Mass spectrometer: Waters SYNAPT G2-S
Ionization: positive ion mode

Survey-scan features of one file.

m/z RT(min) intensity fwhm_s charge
137.3003 4.59 2.2e3 21 -
311.0310 4.59 2.0e3 21 -
618.2776 4.59 1.7e3 29 -
550.2914 4.59 1.6e3 26 -
706.1302 4.59 1.4e3 103 -
845.6931 4.59 1.2e3 16 -
350.0854 4.59 1.2e3 16 -
137.2229 4.59 1.1e3 21 -
175.1118 4.59 8.0e2 29 -
825.5548 4.59 8.0e2 21 -
159.0276 4.67 6.7e3 29 -
381.2500 4.67 4.5e3 26 1
796.5224 4.67 4.1e3 29 1
634.2537 4.67 4.1e3 26 -
820.5206 4.67 2.6e3 63 1
309.0477 4.67 2.5e3 21 -
212.9573 4.67 1.9e3 21 -
409.2815 4.67 1.7e3 21 -
219.0364 4.67 1.6e3 21 -
137.3112 4.67 1.5e3 21 -
608.3071 4.67 1.4e3 29 -
409.1823 4.67 1.3e3 29 -
137.2507 4.67 1.3e3 21 -
137.2783 4.67 1.2e3 16 -
196.9837 4.67 1.1e3 16 -
574.2929 4.67 7.3e2 16 -
116.1070 4.73 6.8e3 17 -
291.0486 4.73 3.8e3 17 -
639.2869 4.73 3.7e3 29 -
175.0010 4.73 2.4e3 17 -
453.2083 4.73 1.5e3 17 -
346.3092 4.73 9.7e2 64 -
659.2564 4.82 4.1e3 22 1
458.4704 4.82 2.7e3 257 -
334.3373 4.82 2.1e3 250 -
643.2819 4.82 1.8e3 21 -
484.2492 4.82 1.6e3 25 -
661.2668 4.82 1.5e3 21 -
592.2617 4.88 7.7e3 25 1
176.1277 4.88 6.1e3 17 -
302.1957 4.88 3.9e3 21 -
311.2362 4.88 3.9e3 26 -
465.2386 4.88 3.5e3 26 -
324.3253 4.88 3.2e3 68 -
240.2683 4.88 2.6e3 257 -
228.1013 4.88 1.9e3 14 -
306.3060 4.88 1.2e3 101 -
268.2630 4.96 5.7e3 68 1
782.5665 4.96 3.4e3 30 -
296.2944 4.96 2.9e3 68 -
784.5788 4.96 2.3e3 21 -
540.3617 4.96 1.9e3 17 -
398.2679 4.96 1.8e3 16 -
427.3871 4.96 1.7e3 33 -
616.3228 4.96 1.6e3 21 -
564.2235 4.96 1.6e3 25 -
206.1176 4.96 1.1e3 71 -
726.0974 4.96 1.1e3 21 -
504.3411 4.96 1.1e3 21 -
212.2012 4.96 1.1e3 59 -
204.1129 4.96 1.0e3 29 -
332.2419 5.02 7.3e3 17 -
563.2626 5.02 7.2e3 35 -
758.5649 5.02 5.9e3 30 -
596.2969 5.02 5.8e3 33 -
564.2655 5.02 5.6e3 38 1
640.4005 5.02 4.9e3 21 -
106.0499 5.02 4.5e3 34 -
806.5639 5.02 3.5e3 30 -
786.5987 5.02 3.5e3 30 1
552.2981 5.02 3.4e3 30 -
512.3321 5.02 3.1e3 25 -
135.0302 5.02 2.5e3 17 -
602.3408 5.02 2.0e3 25 -
371.3258 5.02 1.4e3 54 -
570.2430 5.02 1.2e3 26 -
195.1152 5.02 1.2e3 26 -
135.1175 5.02 1.1e3 88 -
508.3003 5.08 7.5e3 26 1
159.1167 5.08 4.9e3 35 -
336.0699 5.08 3.5e3 25 -
343.2952 5.08 2.6e3 68 -
173.1322 5.08 2.3e3 47 -
147.1168 5.08 1.6e3 85 -
345.2767 5.08 1.4e3 35 -
119.0857 5.08 1.4e3 135 -
201.1119 5.08 1.4e3 17 -
201.1633 5.08 1.3e3 118 -
105.0700 5.08 1.3e3 42 -
225.1233 5.08 1.2e3 17 -
328.2226 5.08 1.0e3 30 -
109.1012 5.08 8.3e2 38 -
399.1255 5.17 7.9e3 25 -
209.1535 5.17 7.3e3 33 -
194.0669 5.17 7.2e3 21 -
389.2672 5.17 7.0e3 12 -
631.3435 5.17 6.6e3 30 1
165.0658 5.17 5.8e3 30 -
687.3122 5.17 5.6e3 25 1
584.2359 5.17 5.0e3 25 -
